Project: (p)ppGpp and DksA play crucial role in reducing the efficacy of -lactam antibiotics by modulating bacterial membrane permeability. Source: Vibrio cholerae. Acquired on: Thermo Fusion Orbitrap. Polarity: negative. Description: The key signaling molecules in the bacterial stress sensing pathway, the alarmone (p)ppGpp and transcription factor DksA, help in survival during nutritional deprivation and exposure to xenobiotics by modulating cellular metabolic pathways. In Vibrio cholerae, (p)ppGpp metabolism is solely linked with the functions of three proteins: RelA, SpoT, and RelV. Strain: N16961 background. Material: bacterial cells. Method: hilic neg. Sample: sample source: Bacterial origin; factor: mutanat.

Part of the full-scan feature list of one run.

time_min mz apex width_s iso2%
20.85 186.829 6.0e3 11 -
20.85 116.978 5.4e3 44 -
20.88 232.837 1.6e4 94 -
20.88 542.660 6.9e3 76 -
20.91 159.965 2.2e4 94 -
20.91 92.933 7.4e3 58 -
20.91 214.871 6.8e3 82 -
20.91 460.657 6.0e3 106 -
20.91 534.589 5.7e3 60 -
20.94 304.778 1.5e4 90 -
20.97 246.814 4.3e4 115 -
20.97 248.811 3.3e4 106 -
20.97 346.771 1.1e4 105 -
20.97 452.644 5.6e3 87 -
20.97 207.139 5.1e3 27 -
21.00 458.659 7.3e3 41 -
21.00 420.779 6.3e3 113 -
21.00 88.004 5.7e3 12 -
21.00 668.478 5.6e3 74 -
21.00 148.061 5.6e3 28 -
21.00 219.175 5.4e3 85 -
21.00 400.671 4.9e3 78 -
21.03 420.721 1.8e4 115 -
21.03 304.773 1.3e4 103 -
21.03 378.711 9.2e3 74 -
21.03 434.755 8.3e3 85 -
21.03 502.724 7.0e3 64 -
21.03 540.662 5.3e3 39 -
21.03 550.619 5.1e3 48 -
21.03 458.800 4.7e3 20 -
21.06 324.742 1.6e4 103 -
21.06 494.654 1.2e4 85 -
21.06 404.747 1.0e4 103 -
21.06 496.651 8.6e3 83 -
21.06 478.680 8.3e3 71 -
21.06 496.633 6.5e3 96 -
21.06 178.843 5.1e3 51 -
21.06 498.649 4.8e3 30 -
21.06 134.866 4.7e3 30 -
21.09 242.795 1.1e4 83 -
21.09 558.691 4.8e3 23 -
21.12 111.020 5.2e4 53 -
21.12 422.719 9.3e3 108 -
21.12 108.021 7.5e3 27 -
21.12 308.768 6.9e3 90 -
21.12 436.669 5.7e3 69 -
21.12 450.646 4.9e3 69 -
21.15 302.781 1.7e4 101 -
21.15 134.944 8.1e3 23 -
21.15 143.915 5.0e3 44 -
21.15 498.631 4.7e3 51 -
21.18 250.809 1.1e4 64 -
21.18 474.690 6.6e3 85 -
21.18 480.677 6.3e3 69 -
21.18 534.646 5.9e3 37 -
21.21 320.747 3.0e4 105 -
21.21 169.877 8.8e3 7 -
21.24 322.744 3.2e4 99 -
21.24 418.724 1.3e4 121 -
21.24 394.679 1.3e4 96 -
21.24 108.021 6.8e3 11 -
21.24 592.631 6.0e3 69 -
21.24 145.113 4.9e3 30 -
21.27 518.698 9.2e3 105 -
21.27 492.657 7.7e3 124 -
21.27 378.705 6.8e3 106 -
21.27 518.615 6.3e3 18 -
21.27 136.040 5.2e3 51 -
21.27 326.111 4.8e3 16 -
21.30 554.610 8.3e3 55 -
21.30 169.877 7.5e3 12 -
21.30 572.581 6.5e3 73 -
21.30 450.617 5.5e3 48 -
21.33 396.677 2.1e4 99 -
21.33 362.737 6.1e3 66 -
21.33 566.589 5.1e3 44 -
21.33 646.496 5.0e3 51 -
21.36 306.770 1.5e4 92 -
21.36 375.276 5.1e3 46 -
21.36 310.935 4.9e3 34 -
21.36 380.708 4.7e3 14 -
21.39 552.613 8.3e3 105 -
21.39 626.547 5.7e3 51 -
21.39 154.947 5.2e3 55 -
21.39 154.037 5.1e3 46 -
21.39 164.021 4.9e3 57 -
21.39 113.061 4.7e3 34 -
21.42 470.609 1.6e4 92 -
21.42 426.794 6.1e3 27 -
21.42 666.481 5.7e3 41 -
21.42 474.222 4.9e3 27 -
21.45 117.019 1.8e4 7 -
21.45 398.674 1.4e4 87 -
21.45 380.703 1.0e4 94 -
21.45 88.004 5.0e3 27 -
21.45 298.157 4.8e3 57 -
21.48 243.006 4.9e3 34 -
21.50 94.925 4.6e4 53 -
21.50 458.630 5.0e3 60 -
21.53 169.877 7.3e3 7 -
